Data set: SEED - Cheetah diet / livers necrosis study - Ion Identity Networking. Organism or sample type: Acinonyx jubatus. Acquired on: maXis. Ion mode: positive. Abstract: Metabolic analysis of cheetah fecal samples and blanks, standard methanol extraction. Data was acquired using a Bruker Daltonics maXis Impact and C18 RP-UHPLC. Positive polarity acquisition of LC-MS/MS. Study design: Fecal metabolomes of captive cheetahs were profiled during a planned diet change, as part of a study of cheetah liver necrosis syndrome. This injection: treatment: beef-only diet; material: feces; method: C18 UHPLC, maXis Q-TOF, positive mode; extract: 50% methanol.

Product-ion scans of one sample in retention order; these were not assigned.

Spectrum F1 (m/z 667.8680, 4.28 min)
ProductMz	RA (%)
229.1546	100
230.1589	15
169.1332	11
622.0278	10
172.0710	9
183.1502	7
70.0648	7
214.1187	7
211.1441	7
259.1051	5

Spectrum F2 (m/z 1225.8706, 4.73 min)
ProductMz	RA (%)
373.2747	100
355.2640	80
374.2780	27
391.2849	21
356.2673	20
817.5829	11
799.5728	6
818.5867	6
392.2885	6
375.2807	4

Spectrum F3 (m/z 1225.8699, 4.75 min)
ProductMz	RA (%)
373.2743	100
355.2639	89
374.2778	25
356.2665	21
391.2849	19
817.5862	5
337.2524	4
392.2880	4
799.5687	4
375.2820	3

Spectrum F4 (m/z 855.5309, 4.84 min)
ProductMz	RA (%)
855.5308	100
447.2711	88
448.2748	30
465.2770	25
445.2599	22
483.2642	18
446.2558	8
466.2833	7
431.2829	7
484.2764	6

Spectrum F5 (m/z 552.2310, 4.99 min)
ProductMz	RA (%)
413.2374	100
493.1931	85
395.2269	71
511.2036	69
431.2484	31
414.2408	27
494.1952	26
396.2289	23
512.2100	19
411.1999	9

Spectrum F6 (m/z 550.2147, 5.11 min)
ProductMz	RA (%)
527.1978	100
447.2404	87
429.2279	59
411.2191	58
509.1880	56
528.2008	30
448.2503	29
412.2238	20
545.2128	18
430.2371	16

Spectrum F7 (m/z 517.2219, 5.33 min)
ProductMz	RA (%)
142.9390	100
517.2260	21
423.0814	11
279.0537	10
497.0779	9
411.2247	7
357.2741	6
355.2616	6
144.9343	5
133.1000	5

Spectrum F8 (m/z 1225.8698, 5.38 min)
ProductMz	RA (%)
373.2745	100
355.2636	58
374.2786	28
817.5796	19
356.2666	14
818.5858	12
799.5706	6
391.2856	6
800.5748	3
819.5906	3

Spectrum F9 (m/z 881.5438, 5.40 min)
ProductMz	RA (%)
355.2634	100
373.2744	67
357.2790	58
356.2677	29
374.2755	22
358.2849	13
339.2664	6
353.2483	5
337.2560	5
375.2849	4

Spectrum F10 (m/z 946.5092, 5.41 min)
ProductMz	RA (%)
357.2793	100
423.3625	30
441.3727	29
358.2827	24
442.3766	12
424.3659	11
339.2681	10
375.2883	7
599.3946	7
141.0179	6

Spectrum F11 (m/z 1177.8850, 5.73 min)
ProductMz	RA (%)
357.2795	100
358.2826	25
375.2893	25
376.2925	6
339.2686	5
359.2857	4

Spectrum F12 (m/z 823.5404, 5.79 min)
ProductMz	RA (%)
821.5252	100
435.2477	62
429.2390	29
624.8739	29
820.5167	23
465.2528	22
430.2446	20
436.2505	19
805.5137	18
413.2650	17

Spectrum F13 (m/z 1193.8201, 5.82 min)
ProductMz	RA (%)
413.2670	100
414.2702	26
803.5417	12
804.5459	7
415.2729	4
431.2779	3

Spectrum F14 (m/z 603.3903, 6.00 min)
ProductMz	RA (%)
165.0900	100
427.3556	57
577.3398	38
151.0757	27
559.3271	20
578.3398	17
166.0952	13
595.3569	12
175.0739	12
579.3423	11

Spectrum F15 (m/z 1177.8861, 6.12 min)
ProductMz	RA (%)
357.2794	100
358.2827	57
375.2897	39
785.5928	28
786.5961	16
339.2686	14
376.2930	10
359.2856	7
767.5820	6
787.5999	4

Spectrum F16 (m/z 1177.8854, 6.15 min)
ProductMz	RA (%)
357.2794	100
358.2829	26
375.2899	17
785.5925	10
339.2690	6
786.5962	5
376.2930	4
359.2855	3

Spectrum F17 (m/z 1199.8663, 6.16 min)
ProductMz	RA (%)
415.2824	100
413.2666	36
416.2858	26
807.5757	15
433.2934	14
414.2694	9
808.5777	8
417.2880	4
434.2972	3
809.5862	2

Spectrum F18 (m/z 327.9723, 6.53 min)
ProductMz	RA (%)
327.9726	100
291.9971	51
142.0048	39
264.9849	28
293.0077	24
114.9964	16
116.9893	12
144.0038	12
295.0021	10
293.9965	7

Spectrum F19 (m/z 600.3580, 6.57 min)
ProductMz	RA (%)
577.3412	100
595.3501	41
578.3454	32
559.3289	28
327.1651	17
596.3579	16
309.1536	15
560.3420	10
597.3526	6
579.3401	5

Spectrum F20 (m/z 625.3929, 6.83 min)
ProductMz	RA (%)
622.0287	100
623.0313	27
625.3921	24
540.0058	13
477.9906	6
558.0159	5
475.9948	3
455.9893	3
393.9706	3
541.0089	2

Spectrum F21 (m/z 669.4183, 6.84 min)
ProductMz	RA (%)
669.4190	100
622.0291	7
623.0301	4

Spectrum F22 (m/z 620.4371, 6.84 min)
ProductMz	RA (%)
540.0054	100
558.0189	36
477.9907	31
455.9875	23
475.9943	20
393.9727	17
415.9727	16
541.0098	13
331.9557	12
413.9757	10

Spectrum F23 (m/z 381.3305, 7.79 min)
ProductMz	RA (%)
381.3279	100
129.0474	26
145.0436	15
363.3195	12
365.2992	10
111.0371	9
127.0309	9
131.0257	9
130.0504	5
113.0170	4

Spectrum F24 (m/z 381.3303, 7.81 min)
ProductMz	RA (%)
381.3286	100
129.0481	27
111.0380	20
145.0434	19
363.3150	18
127.0313	7
364.3230	6
113.0185	5
365.2982	4
130.0521	3

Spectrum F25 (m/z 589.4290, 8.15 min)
ProductMz	RA (%)
589.4303	100
575.5276	14
310.3110	13
184.8894	6
327.3376	6
149.1367	6
97.0463	5

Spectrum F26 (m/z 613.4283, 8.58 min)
ProductMz	RA (%)
613.4272	100
283.2635	17
610.5831	5

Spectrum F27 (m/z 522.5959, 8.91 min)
ProductMz	RA (%)
522.5972	100
298.3510	5
409.3321	5
147.1162	5

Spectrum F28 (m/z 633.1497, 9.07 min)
ProductMz	RA (%)
633.1492	100
357.0679	10
355.0681	7
356.0721	4
223.0612	4
301.0609	4
225.0605	3
300.0632	3
287.0065	3
299.0633	3

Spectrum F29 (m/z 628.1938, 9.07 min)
ProductMz	RA (%)
355.0694	100
223.0636	47
299.0618	42
356.0698	34
285.0104	33
225.0444	25
371.1012	21
266.9982	20
281.0512	18
357.0677	17

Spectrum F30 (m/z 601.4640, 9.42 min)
ProductMz	RA (%)
601.4664	100
184.8872	6
284.8130	4
